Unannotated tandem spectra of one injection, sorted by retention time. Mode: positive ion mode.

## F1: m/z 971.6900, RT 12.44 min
[971.685:1000] [418.186:237]
[372.184:145] [911.672:141]
[354.173:121] [400.176:95]
[419.190:87] [912.672:73]
[221.080:65] [373.203:63]
[363.148:60] [390.189:59]
[865.519:57] [968.945:53]

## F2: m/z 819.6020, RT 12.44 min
[819.598:1000] [817.581:286]
[815.059:158] [705.454:124]
[709.475:109] [595.343:103]
[816.605:103] [707.475:92]
[804.254:89] [816.080:87]
[596.331:83] [621.967:81]
[550.415:70] [815.580:65]

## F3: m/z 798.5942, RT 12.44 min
[798.586:1000] [686.458:192]
[313.086:130] [687.462:118]
[742.522:90] [744.560:80]
[556.332:65] [795.558:65]
[691.472:64] [794.560:64]
[312.280:63] [629.404:63]
[641.472:63] [297.093:60]

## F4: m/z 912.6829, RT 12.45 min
[639.283:1000] [640.286:348]
[579.260:249] [638.275:146]
[521.254:118] [580.267:106]
[910.632:105] [146.120:104]
[799.543:99] [909.632:97]
[885.556:93] [858.554:82]
[150.129:79] [563.305:70]

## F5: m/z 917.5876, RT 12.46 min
[917.585:1000] [579.263:670]
[639.284:545] [580.266:352]
[640.287:307] [565.247:301]
[552.274:155] [581.266:117]
[566.252:117] [503.246:112]
[641.287:104] [521.260:95]
[607.256:90] [858.603:80]

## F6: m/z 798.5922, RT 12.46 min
[798.587:1000] [686.461:145]
[687.466:77] [796.591:51]
[574.329:48] [417.238:47]
[780.853:38] [795.431:37]
[277.064:36] [789.994:34]
[463.207:34] [243.184:34]
[460.450:33] [255.164:31]

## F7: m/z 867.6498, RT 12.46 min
[867.645:1000] [865.513:582]
[519.367:436] [430.298:293]
[486.356:255] [593.280:177]
[592.266:171] [865.590:156]
[520.369:140] [487.360:139]
[575.432:132] [404.198:128]
[431.294:109] [594.278:107]

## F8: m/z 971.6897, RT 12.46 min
[971.686:1000] [418.189:297]
[911.671:199] [912.682:143]
[355.171:117] [910.637:110]
[372.181:98] [354.170:77]
[351.103:76] [326.179:75]
[364.153:70] [295.188:62]
[400.169:62] [967.696:60]

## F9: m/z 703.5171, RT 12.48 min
[703.512:1000] [591.389:287]
[701.546:149] [700.552:136]
[645.505:123] [592.394:115]
[233.080:111] [279.191:95]
[479.270:81] [461.255:77]
[533.380:77] [543.391:72]
[325.196:67] [326.208:65]

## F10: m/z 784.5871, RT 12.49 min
[279.087:1000] [297.098:305]
[233.082:239] [617.403:164]
[729.529:153] [261.078:144]
[251.092:119] [677.422:117]
[215.070:96] [205.086:92]
[505.279:70] [730.521:61]
[353.161:60] [417.297:53]

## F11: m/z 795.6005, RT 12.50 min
[686.463:1000] [791.562:832]
[574.338:335] [687.463:302]
[792.562:248] [793.572:228]
[795.599:187] [281.092:183]
[279.089:165] [575.341:128]
[299.104:107] [462.214:102]
[252.090:101] [280.089:97]

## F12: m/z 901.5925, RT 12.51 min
[591.262:1000] [901.586:881]
[592.266:469] [563.267:411]
[623.286:404] [531.242:223]
[624.291:179] [559.235:173]
[564.268:154] [622.278:146]
[593.271:98] [560.237:83]
[532.244:79] [515.246:72]

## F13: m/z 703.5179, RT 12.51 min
[703.515:1000] [591.387:232]
[479.263:55] [592.392:53]
[461.249:41] [480.270:26]
[519.371:22] [593.402:21]
[700.546:20] [647.448:16]
[279.195:15] [367.139:14]
[91.066:13] [349.125:12]

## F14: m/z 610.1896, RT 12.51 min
[355.069:1000] [610.185:955]
[356.070:549] [285.007:480]
[281.053:383] [299.065:354]
[357.070:344] [221.086:300]
[239.098:298] [267.001:273]
[286.009:213] [149.044:191]
[300.070:154] [401.989:126]

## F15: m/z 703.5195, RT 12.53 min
[703.514:1000] [591.389:221]
[592.392:97] [479.265:94]
[480.266:32] [593.396:28]
[367.139:19] [461.256:11]

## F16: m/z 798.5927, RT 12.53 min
[798.588:1000] [686.463:184]
[687.466:95] [574.338:32]
[575.340:24] [688.474:17]
[630.406:14] [556.328:13]
[500.267:9] [446.232:9]
[445.210:9] [417.246:8]
[578.335:8]

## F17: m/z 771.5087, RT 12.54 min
[703.513:1000] [704.511:523]
[705.519:213] [769.600:167]
[591.386:156] [400.292:126]
[768.492:118] [600.421:109]
[467.295:106] [195.009:103]
[769.651:87] [601.428:84]
[195.039:82] [327.039:79]

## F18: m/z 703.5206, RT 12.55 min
[703.515:1000] [591.388:248]
[479.263:86] [592.392:69]
[480.266:26] [593.396:18]
[461.251:16]

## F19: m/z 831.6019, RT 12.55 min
[831.596:1000] [719.469:125]
[589.335:97] [150.126:85]
[720.483:68] [271.166:58]
[333.105:58] [351.234:56]
[701.456:56] [607.344:43]
[829.605:41] [495.219:40]
[829.801:39] [149.104:38]

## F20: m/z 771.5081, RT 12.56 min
[703.513:1000] [704.516:254]
[705.528:192] [195.002:114]
[769.613:112] [591.388:105]
[771.516:105] [592.393:93]
[276.127:72] [351.206:69]
[401.309:69] [711.553:69]
[479.265:63] [198.976:61]

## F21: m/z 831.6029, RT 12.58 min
[831.594:1000] [719.467:156]
[607.339:109] [720.475:75]
[589.324:65] [828.575:54]
[146.113:53] [721.474:51]
[495.210:40] [151.136:36]
[608.356:35] [618.457:34]
[701.447:33] [247.904:33]

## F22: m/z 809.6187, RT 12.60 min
[809.609:1000] [703.514:833]
[704.517:391] [130.158:345]
[591.384:236] [705.516:164]
[253.063:102] [307.081:100]
[261.077:89] [479.254:88]
[527.355:86] [805.570:84]
[806.543:67] [328.143:65]

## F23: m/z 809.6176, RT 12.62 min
[809.610:1000] [703.513:513]
[704.514:254] [130.159:192]
[527.352:76] [591.381:68]
[233.081:56] [592.396:54]
[150.128:53] [128.109:51]
[756.475:36] [807.511:36]
[439.268:35] [528.360:34]

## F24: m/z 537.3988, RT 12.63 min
[537.393:1000] [537.260:51]

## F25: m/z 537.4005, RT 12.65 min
[537.397:1000] [281.931:6]
[527.167:6]

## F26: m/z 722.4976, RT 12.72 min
[663.453:1000] [495.266:859]
[685.434:728] [664.456:453]
[551.327:424] [496.268:324]
[686.439:253] [439.200:204]
[552.332:201] [607.389:106]
[665.457:95] [608.398:84]
[553.332:59] [440.205:59]

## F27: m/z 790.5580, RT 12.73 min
[128.108:1000] [130.159:443]
[124.087:215] [122.094:159]
[131.161:112] [663.468:105]
[495.263:104] [664.455:83]
[129.110:62] [551.329:62]
[665.465:56] [496.262:50]
[686.427:48] [788.525:44]

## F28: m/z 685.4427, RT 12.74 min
[685.436:1000]

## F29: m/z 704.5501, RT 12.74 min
[704.541:1000] [322.165:425]
[286.145:353] [304.155:330]
[245.113:319] [350.160:260]
[434.290:188] [495.267:165]
[591.389:155] [592.394:149]
[190.123:143] [462.284:140]
[463.295:133] [575.420:123]

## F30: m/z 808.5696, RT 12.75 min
[146.117:1000] [147.092:167]
[150.127:159] [148.114:107]
[147.120:77] [664.320:60]
[766.451:46] [151.120:41]

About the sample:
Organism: Cyanobacteria
Instrument: maXis
Preparation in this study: Crude extracts of field-collected cyanobacteria analysed by LC-MS/MS on a Bruker maXis instrument.
Method: maXis LC-MS/MS
Material: field-collected marine cyanobacteria crude extract
Study: Marine Cyanobacteria of Panamanian and Red Sea Origin
Tags: cyanobacteria
Repository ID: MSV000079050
